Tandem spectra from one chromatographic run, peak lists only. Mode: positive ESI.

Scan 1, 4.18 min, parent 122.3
m/z | INTENSITY
--- | ---
78.9 | 3.74
80.8 | 10.85
89.9 | 7.32
94.0 | 2.18
94.9 | 2.59
101.9 | 62.99
103.9 | 20.65
104.9 | 7.73
110.5 | 100.00
121.9 | 6.98

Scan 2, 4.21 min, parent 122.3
m/z | INTENSITY
--- | ---
59.9 | 3.74
78.9 | 9.63
80.8 | 27.66
87.9 | 4.24
89.9 | 10.02
93.9 | 3.29
94.8 | 5.07
101.9 | 88.28
103.9 | 52.69
104.9 | 17.94
107.1 | 2.38
109.9 | 19.54
110.7 | 100.00
118.3 | 3.09
122.0 | 17.09

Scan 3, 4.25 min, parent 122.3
m/z | INTENSITY
--- | ---
78.9 | 2.56
80.8 | 9.19
89.9 | 3.76
95.0 | 2.95
101.9 | 72.51
103.9 | 18.84
104.9 | 7.08
110.6 | 100.00
121.9 | 8.82

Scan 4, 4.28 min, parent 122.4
m/z | INTENSITY
--- | ---
78.9 | 2.35
80.8 | 5.70
89.9 | 3.12
95.0 | 2.52
101.9 | 68.70
103.9 | 11.09
104.8 | 4.90
110.6 | 100.00
122.1 | 4.05

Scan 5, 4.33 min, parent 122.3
m/z | INTENSITY
--- | ---
59.9 | 2.12
78.8 | 4.45
80.8 | 14.77
89.9 | 8.33
94.0 | 3.33
95.0 | 3.10
101.8 | 100.00
103.8 | 35.74
104.9 | 15.32
110.1 | 27.29
110.8 | 81.84
122.0 | 11.00

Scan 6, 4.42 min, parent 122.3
m/z | INTENSITY
--- | ---
59.8 | 2.57
78.8 | 9.06
80.8 | 28.49
87.7 | 2.27
88.9 | 5.51
89.9 | 9.77
93.9 | 2.47
94.9 | 2.29
100.9 | 2.39
101.9 | 70.90
103.3 | 2.18
103.9 | 35.69
104.9 | 17.48
107.0 | 2.42
110.6 | 100.00
111.5 | 2.12
119.8 | 3.55
122.0 | 18.14

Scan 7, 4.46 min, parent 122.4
m/z | INTENSITY
--- | ---
78.8 | 2.87
80.9 | 7.12
89.0 | 2.27
90.0 | 5.56
94.9 | 2.43
101.9 | 97.31
103.8 | 13.40
104.9 | 7.24
109.9 | 15.86
110.7 | 100.00

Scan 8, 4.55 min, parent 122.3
m/z | INTENSITY
--- | ---
78.9 | 4.17
80.8 | 18.85
89.9 | 7.65
94.1 | 2.31
94.9 | 4.98
101.9 | 89.50
103.3 | 2.47
104.0 | 30.10
104.8 | 9.45
110.0 | 28.86
110.7 | 100.00
122.0 | 13.39

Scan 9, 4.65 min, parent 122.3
m/z | INTENSITY
--- | ---
59.9 | 2.62
78.9 | 5.39
80.8 | 27.37
89.9 | 7.87
93.9 | 3.86
95.0 | 4.24
101.9 | 68.70
104.0 | 30.00
105.0 | 13.61
110.5 | 100.00
121.9 | 15.27

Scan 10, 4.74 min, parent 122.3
m/z | INTENSITY
--- | ---
78.9 | 9.34
80.7 | 38.18
88.9 | 5.57
90.0 | 14.71
93.9 | 4.77
101.0 | 3.96
101.9 | 100.00
103.9 | 64.45
104.9 | 23.60
110.2 | 47.24
110.8 | 79.25
118.0 | 3.25
122.0 | 28.52

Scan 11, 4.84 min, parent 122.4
m/z | INTENSITY
--- | ---
78.8 | 2.67
80.8 | 7.74
89.9 | 5.50
101.8 | 64.50
104.0 | 12.89
104.9 | 4.08
108.7 | 2.02
110.6 | 100.00
112.0 | 2.63
122.1 | 5.60

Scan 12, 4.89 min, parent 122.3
m/z | INTENSITY
--- | ---
78.9 | 3.90
80.8 | 12.81
90.0 | 5.62
95.0 | 3.22
101.9 | 100.00
104.0 | 20.31
104.9 | 6.47
105.8 | 2.57
110.1 | 37.01
110.8 | 77.83
111.9 | 2.17
122.1 | 9.89

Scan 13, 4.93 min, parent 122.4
m/z | INTENSITY
--- | ---
80.8 | 7.10
89.7 | 2.83
101.9 | 79.83
103.9 | 7.98
104.9 | 3.79
110.0 | 13.85
110.7 | 100.00
122.1 | 6.37

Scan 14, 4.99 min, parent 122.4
m/z | INTENSITY
--- | ---
78.9 | 3.82
80.8 | 11.40
90.0 | 6.02
94.9 | 2.48
101.8 | 82.32
103.9 | 13.26
104.9 | 7.45
109.7 | 6.47
110.7 | 100.00
122.0 | 8.37

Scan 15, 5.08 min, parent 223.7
m/z | INTENSITY
--- | ---
148.9 | 5.73
163.1 | 4.04
165.0 | 5.82
167.0 | 8.54
177.0 | 100.00
178.1 | 9.50
180.1 | 3.87
181.1 | 9.12
182.0 | 14.43
182.9 | 72.90
187.2 | 3.52
195.0 | 4.51
200.0 | 4.50
200.9 | 69.78
205.0 | 41.89
206.1 | 12.51
207.1 | 5.38
209.1 | 4.91

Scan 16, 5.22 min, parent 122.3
m/z | INTENSITY
--- | ---
59.9 | 2.87
78.9 | 6.77
80.8 | 20.06
89.9 | 7.50
94.0 | 2.76
94.9 | 4.15
101.9 | 100.00
103.9 | 24.29
104.9 | 11.97
110.1 | 13.22
110.8 | 98.68
119.3 | 3.50
122.0 | 13.48

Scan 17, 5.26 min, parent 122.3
m/z | INTENSITY
--- | ---
78.9 | 3.31
80.8 | 15.11
90.0 | 3.90
95.0 | 2.72
101.9 | 90.77
104.0 | 14.94
104.9 | 9.14
109.8 | 8.98
110.6 | 100.00
122.0 | 9.94

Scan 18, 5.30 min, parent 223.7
m/z | INTENSITY
--- | ---
149.0 | 9.17
163.1 | 4.59
165.1 | 9.79
167.0 | 3.10
177.1 | 100.00
178.0 | 6.30
179.1 | 3.98
181.1 | 4.39
182.1 | 13.96
183.0 | 59.72
187.1 | 6.71
195.2 | 8.22
196.4 | 3.05
200.9 | 67.58
205.1 | 42.97
206.2 | 15.44
207.0 | 6.98
209.0 | 4.23

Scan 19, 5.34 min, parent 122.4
m/z | INTENSITY
--- | ---
80.7 | 8.26
89.9 | 3.22
101.8 | 100.00
104.0 | 5.48
104.9 | 4.87
110.1 | 18.81
110.8 | 91.75
122.1 | 5.28

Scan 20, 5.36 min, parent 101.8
m/z | INTENSITY
--- | ---
81.4 | 2.41
90.3 | 100.00
99.2 | 36.18

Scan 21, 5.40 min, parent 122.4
m/z | INTENSITY
--- | ---
80.8 | 9.38
90.0 | 2.90
94.9 | 2.44
101.8 | 100.00
104.0 | 11.88
104.9 | 4.82
110.0 | 16.61
110.6 | 96.19
119.6 | 4.25
122.1 | 8.59

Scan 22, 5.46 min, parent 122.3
m/z | INTENSITY
--- | ---
78.9 | 3.95
80.8 | 23.96
89.9 | 6.12
94.9 | 2.27
101.9 | 100.00
103.9 | 22.90
105.0 | 8.76
110.1 | 22.34
110.8 | 86.91
122.0 | 13.29

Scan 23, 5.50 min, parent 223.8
m/z | INTENSITY
--- | ---
149.0 | 6.65
163.1 | 3.32
165.0 | 2.93
167.2 | 4.79
177.0 | 100.00
178.0 | 12.90
179.1 | 3.66
181.2 | 5.77
182.0 | 8.93
182.8 | 68.07
195.3 | 4.44
199.9 | 3.56
200.9 | 80.91
205.1 | 39.87
206.0 | 11.80
207.1 | 7.93
209.2 | 7.34
224.0 | 3.45

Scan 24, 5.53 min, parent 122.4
m/z | INTENSITY
--- | ---
78.9 | 3.60
80.8 | 13.87
89.9 | 5.00
93.9 | 2.21
95.0 | 2.02
101.8 | 100.00
103.9 | 11.19
104.9 | 6.12
110.0 | 22.14
110.7 | 99.22
119.3 | 2.70
122.1 | 8.26

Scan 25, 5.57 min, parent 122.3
m/z | INTENSITY
--- | ---
78.9 | 3.46
80.8 | 13.13
89.9 | 2.68
95.0 | 2.52
101.9 | 72.90
103.9 | 13.34
104.9 | 10.32
110.6 | 100.00
122.0 | 8.64

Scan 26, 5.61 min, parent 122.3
m/z | INTENSITY
--- | ---
78.9 | 2.52
80.8 | 10.57
89.9 | 3.96
101.9 | 93.85
103.9 | 14.32
104.9 | 5.76
108.9 | 2.42
110.6 | 100.00
122.0 | 8.92

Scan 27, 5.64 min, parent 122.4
m/z | INTENSITY
--- | ---
80.8 | 10.10
89.9 | 2.15
101.9 | 78.42
103.9 | 8.62
105.0 | 4.14
109.8 | 9.42
110.7 | 100.00
122.0 | 11.16

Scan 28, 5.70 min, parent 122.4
m/z | INTENSITY
--- | ---
80.8 | 6.59
89.9 | 2.09
94.0 | 2.04
101.8 | 100.00
103.9 | 8.92
105.0 | 2.80
110.2 | 33.74
110.8 | 84.57
122.1 | 6.16

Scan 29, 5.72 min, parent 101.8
m/z | INTENSITY
--- | ---
90.3 | 100.00
95.7 | 2.51
99.3 | 56.69

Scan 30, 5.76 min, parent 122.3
m/z | INTENSITY
--- | ---
78.9 | 5.39
80.8 | 14.90
90.0 | 8.40
94.0 | 2.39
101.9 | 90.14
103.9 | 15.00
104.9 | 10.37
110.0 | 30.71
110.7 | 100.00
122.0 | 16.78

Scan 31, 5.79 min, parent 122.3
m/z | INTENSITY
--- | ---
78.9 | 3.67
80.8 | 18.14
89.0 | 2.10
90.0 | 5.33
93.8 | 2.57
101.8 | 77.93
103.8 | 13.55
104.9 | 9.55
110.5 | 100.00
122.0 | 15.83

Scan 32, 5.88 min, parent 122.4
m/z | INTENSITY
--- | ---
78.9 | 2.20
80.8 | 8.14
90.0 | 2.44
101.9 | 92.92
103.9 | 10.39
104.9 | 4.51
110.1 | 30.64
110.8 | 100.00
122.1 | 6.66

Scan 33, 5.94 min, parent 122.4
m/z | INTENSITY
--- | ---
78.9 | 3.09
80.8 | 10.88
89.8 | 3.34
95.0 | 2.37
101.9 | 83.64
103.9 | 10.97
104.9 | 3.90
110.1 | 15.42
110.7 | 100.00
122.0 | 6.26

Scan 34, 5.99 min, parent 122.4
m/z | INTENSITY
--- | ---
80.8 | 6.11
90.0 | 2.11
101.9 | 99.12
103.9 | 8.68
104.9 | 4.40
109.2 | 3.36
110.2 | 37.23
110.8 | 100.00
119.2 | 2.61
122.0 | 7.19

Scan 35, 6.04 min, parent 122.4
m/z | INTENSITY
--- | ---
80.8 | 7.33
89.9 | 2.53
101.8 | 91.02
103.9 | 7.14
104.9 | 4.42
110.1 | 27.71
110.8 | 100.00
122.1 | 7.11

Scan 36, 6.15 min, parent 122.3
m/z | INTENSITY
--- | ---
78.9 | 4.95
80.8 | 19.64
90.0 | 5.99
94.0 | 4.19
95.0 | 2.29
101.9 | 100.00
104.0 | 18.30
104.9 | 6.74
110.0 | 25.39
110.7 | 94.38
122.0 | 12.63

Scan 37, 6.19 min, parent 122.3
m/z | INTENSITY
--- | ---
78.8 | 6.57
80.8 | 24.16
88.9 | 2.90
89.9 | 5.28
93.9 | 2.23
101.9 | 67.29
103.9 | 23.96
104.9 | 14.82
110.5 | 100.00
118.6 | 2.34
122.0 | 13.42

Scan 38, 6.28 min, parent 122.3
m/z | INTENSITY
--- | ---
78.8 | 3.28
80.8 | 16.85
90.0 | 4.08
94.0 | 2.45
101.9 | 79.49
103.9 | 16.27
104.9 | 8.33
110.5 | 100.00
122.0 | 10.22

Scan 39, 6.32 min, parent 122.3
m/z | INTENSITY
--- | ---
78.9 | 3.27
80.8 | 14.12
89.9 | 2.75
101.9 | 100.00
103.8 | 13.66
104.8 | 7.14
108.9 | 2.04
110.1 | 30.40
110.8 | 93.12
119.2 | 3.62
122.1 | 6.85

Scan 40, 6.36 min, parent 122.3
m/z | INTENSITY
--- | ---
59.9 | 3.20
78.9 | 5.86
80.8 | 18.12
89.9 | 5.85
95.0 | 2.02
101.9 | 97.41
103.4 | 3.12
104.0 | 13.78
105.0 | 13.99
108.6 | 2.52
110.1 | 31.18
110.7 | 100.00
119.5 | 2.72
122.1 | 12.04

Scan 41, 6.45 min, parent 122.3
m/z | INTENSITY
--- | ---
78.9 | 3.23
80.8 | 12.09
89.8 | 5.41
101.9 | 92.58
103.9 | 10.52
104.9 | 6.27
108.9 | 2.01
110.0 | 22.49
110.7 | 100.00
119.2 | 3.45
122.1 | 8.91

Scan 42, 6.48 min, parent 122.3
m/z | INTENSITY
--- | ---
78.8 | 4.31
80.8 | 20.46
89.1 | 5.42
89.9 | 5.85
93.9 | 3.34
101.9 | 94.14
104.0 | 20.90
104.9 | 8.29
110.0 | 22.17
110.6 | 100.00
119.7 | 3.71
122.0 | 10.03

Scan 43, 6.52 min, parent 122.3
m/z | INTENSITY
--- | ---
78.8 | 2.42
80.8 | 9.89
89.7 | 3.50
101.9 | 100.00
103.9 | 10.83
104.9 | 4.61
110.1 | 26.20
110.8 | 93.46
122.1 | 5.06

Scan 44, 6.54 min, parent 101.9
m/z | INTENSITY
--- | ---
81.4 | 2.55
90.4 | 100.00
99.1 | 61.13
102.0 | 3.58

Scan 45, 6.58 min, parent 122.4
m/z | INTENSITY
--- | ---
80.8 | 6.14
101.8 | 90.38
104.0 | 7.10
104.9 | 2.76
110.0 | 13.51
110.7 | 100.00
122.0 | 5.42

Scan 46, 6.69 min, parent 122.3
m/z | INTENSITY
--- | ---
59.9 | 2.11
79.0 | 3.23
80.8 | 22.73
89.9 | 5.01
93.9 | 2.95
101.1 | 2.36
101.9 | 62.55
103.9 | 21.97
104.9 | 9.84
110.5 | 100.00
119.3 | 3.14
122.0 | 10.58

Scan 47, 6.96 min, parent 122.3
m/z | INTENSITY
--- | ---
78.9 | 4.38
80.8 | 13.22
101.8 | 100.00
103.9 | 13.73
104.9 | 6.55
110.2 | 37.52
110.8 | 91.16
122.1 | 9.69

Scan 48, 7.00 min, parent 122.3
m/z | INTENSITY
--- | ---
79.0 | 4.14
80.8 | 15.80
89.9 | 4.97
94.9 | 3.04
101.9 | 100.00
103.9 | 6.83
104.9 | 5.24
110.0 | 34.08
110.7 | 99.66
122.0 | 7.11

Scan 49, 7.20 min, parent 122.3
m/z | INTENSITY
--- | ---
78.8 | 5.71
80.8 | 22.17
89.9 | 9.70
94.0 | 2.15
101.9 | 83.40
104.0 | 23.60
104.9 | 8.30
107.0 | 3.23
110.0 | 20.41
110.7 | 100.00
111.9 | 3.35
122.0 | 24.18

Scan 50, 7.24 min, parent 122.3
m/z | INTENSITY
--- | ---
78.9 | 5.08
80.8 | 32.03
89.1 | 2.01
89.9 | 4.38
94.0 | 5.86
101.8 | 100.00
104.0 | 28.69
105.0 | 12.70
110.1 | 42.68
110.8 | 85.25
122.0 | 22.14

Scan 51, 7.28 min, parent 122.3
m/z | INTENSITY
--- | ---
78.9 | 3.45
80.7 | 18.99
89.9 | 4.21
94.0 | 2.15
94.9 | 2.58
101.9 | 85.60
103.9 | 9.34
104.9 | 10.21
109.7 | 7.03
110.6 | 100.00
121.9 | 10.52

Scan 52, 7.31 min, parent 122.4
m/z | INTENSITY
--- | ---
80.7 | 5.81
101.8 | 91.11
103.9 | 4.21
104.9 | 2.29
110.1 | 16.22
110.7 | 100.00
122.2 | 4.05

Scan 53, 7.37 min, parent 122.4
m/z | INTENSITY
--- | ---
78.9 | 2.11
80.8 | 8.54
89.9 | 2.10
101.8 | 100.00
103.9 | 5.43
104.9 | 3.96
110.0 | 27.81
110.8 | 98.88
122.1 | 6.52

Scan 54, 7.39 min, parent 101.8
m/z | INTENSITY
--- | ---
81.3 | 4.19
90.4 | 100.00
99.2 | 57.96

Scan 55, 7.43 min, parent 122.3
m/z | INTENSITY
--- | ---
78.9 | 2.59
80.8 | 12.24
89.9 | 2.98
101.9 | 86.72
104.0 | 10.87
104.9 | 6.47
110.5 | 100.00
122.2 | 11.29

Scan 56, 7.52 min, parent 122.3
m/z | INTENSITY
--- | ---
78.9 | 4.87
80.8 | 19.96
89.9 | 4.17
101.9 | 100.00
103.9 | 12.59
104.9 | 8.87
108.8 | 4.09
110.2 | 39.28
110.8 | 89.01
122.1 | 14.01

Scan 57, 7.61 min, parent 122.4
m/z | INTENSITY
--- | ---
80.8 | 4.73
101.8 | 89.79
103.9 | 4.07
104.9 | 2.49
109.9 | 13.71
110.6 | 100.00
122.2 | 6.44

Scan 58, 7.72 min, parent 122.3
m/z | INTENSITY
--- | ---
78.9 | 9.72
80.8 | 26.56
89.9 | 5.15
101.9 | 96.24
104.0 | 16.80
104.9 | 15.93
107.0 | 3.35
110.1 | 26.20
110.8 | 100.00
122.1 | 17.44

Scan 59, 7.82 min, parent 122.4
m/z | INTENSITY
--- | ---
80.7 | 7.91
101.9 | 100.00
103.9 | 6.17
104.9 | 3.61
110.1 | 26.27
110.8 | 87.89
119.3 | 2.51
122.1 | 7.52

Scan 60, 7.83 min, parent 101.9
m/z | INTENSITY
--- | ---
81.4 | 5.64
90.3 | 100.00
98.7 | 8.59
99.3 | 53.71

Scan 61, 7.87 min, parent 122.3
m/z | INTENSITY
--- | ---
78.9 | 2.70
80.8 | 11.11
89.9 | 2.28
101.9 | 75.15
103.9 | 10.53
104.9 | 4.00
110.6 | 100.00
122.0 | 7.73

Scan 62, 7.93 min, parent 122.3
m/z | INTENSITY
--- | ---
78.9 | 2.44
80.8 | 15.01
89.9 | 2.81
101.9 | 73.73
104.0 | 10.38
104.9 | 4.63
110.6 | 100.00
122.1 | 9.16

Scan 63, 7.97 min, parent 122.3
m/z | INTENSITY
--- | ---
78.8 | 3.72
80.8 | 18.12
90.0 | 5.92
94.0 | 2.00
101.9 | 85.25
104.0 | 18.32
105.0 | 4.37
110.6 | 100.00
119.6 | 3.09
122.0 | 6.18

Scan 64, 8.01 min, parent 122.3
m/z | INTENSITY
--- | ---
78.9 | 2.74
80.8 | 14.59
89.9 | 2.19
101.8 | 84.62
104.0 | 9.66
105.0 | 4.89
110.6 | 100.00
119.5 | 2.56
122.0 | 9.54

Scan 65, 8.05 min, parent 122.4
m/z | INTENSITY
--- | ---
80.8 | 3.51
101.8 | 88.87
104.0 | 2.44
109.9 | 10.17
110.6 | 100.00
122.2 | 3.97

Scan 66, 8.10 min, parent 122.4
m/z | INTENSITY
--- | ---
80.8 | 4.21
101.9 | 100.00
103.9 | 3.38
109.9 | 19.57
110.7 | 87.55
122.1 | 4.99

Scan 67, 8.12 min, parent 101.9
m/z | INTENSITY
--- | ---
81.4 | 3.95
90.3 | 100.00
99.2 | 61.43

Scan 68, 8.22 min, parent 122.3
m/z | INTENSITY
--- | ---
80.7 | 12.56
89.9 | 3.49
101.8 | 76.07
103.9 | 8.03
104.9 | 4.20
110.5 | 100.00
122.0 | 9.20

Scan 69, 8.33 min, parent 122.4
m/z | INTENSITY
--- | ---
80.8 | 5.34
101.9 | 98.83
103.9 | 3.91
105.0 | 2.19
110.0 | 20.13
110.7 | 100.00
122.1 | 5.46

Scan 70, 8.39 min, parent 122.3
m/z | INTENSITY
--- | ---
78.9 | 4.54
80.8 | 12.52
101.9 | 86.72
103.9 | 7.60
104.9 | 6.71
110.5 | 100.00
119.4 | 2.46
122.0 | 8.18

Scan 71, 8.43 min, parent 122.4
m/z | INTENSITY
--- | ---
78.9 | 2.00
80.8 | 11.52
101.9 | 95.07
103.9 | 6.40
104.9 | 4.28
110.0 | 22.69
110.6 | 100.00
122.1 | 6.29

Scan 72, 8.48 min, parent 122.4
m/z | INTENSITY
--- | ---
78.9 | 2.08
80.8 | 9.24
101.9 | 99.90
103.9 | 5.23
110.0 | 23.74
110.7 | 100.00
122.1 | 6.23

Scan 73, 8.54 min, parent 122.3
m/z | INTENSITY
--- | ---
59.8 | 3.10
78.9 | 4.88
80.8 | 37.79
89.0 | 2.60
90.0 | 8.33
93.9 | 3.86
101.9 | 100.00
104.0 | 24.11
104.9 | 10.11
110.0 | 27.42
110.8 | 98.54
112.1 | 2.25
122.1 | 21.61

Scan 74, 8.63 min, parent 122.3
m/z | INTENSITY
--- | ---
78.9 | 4.93
80.8 | 38.79
89.9 | 8.53
93.9 | 2.53
94.9 | 2.12
101.0 | 2.80
101.9 | 100.00
103.9 | 15.11
105.0 | 13.34
110.0 | 34.55
110.6 | 87.79
122.0 | 14.39

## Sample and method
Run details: material: 6,8-diprenylgenistein; run type: standard
Title: Cudrania Other Instrument
Tags: Cudrania
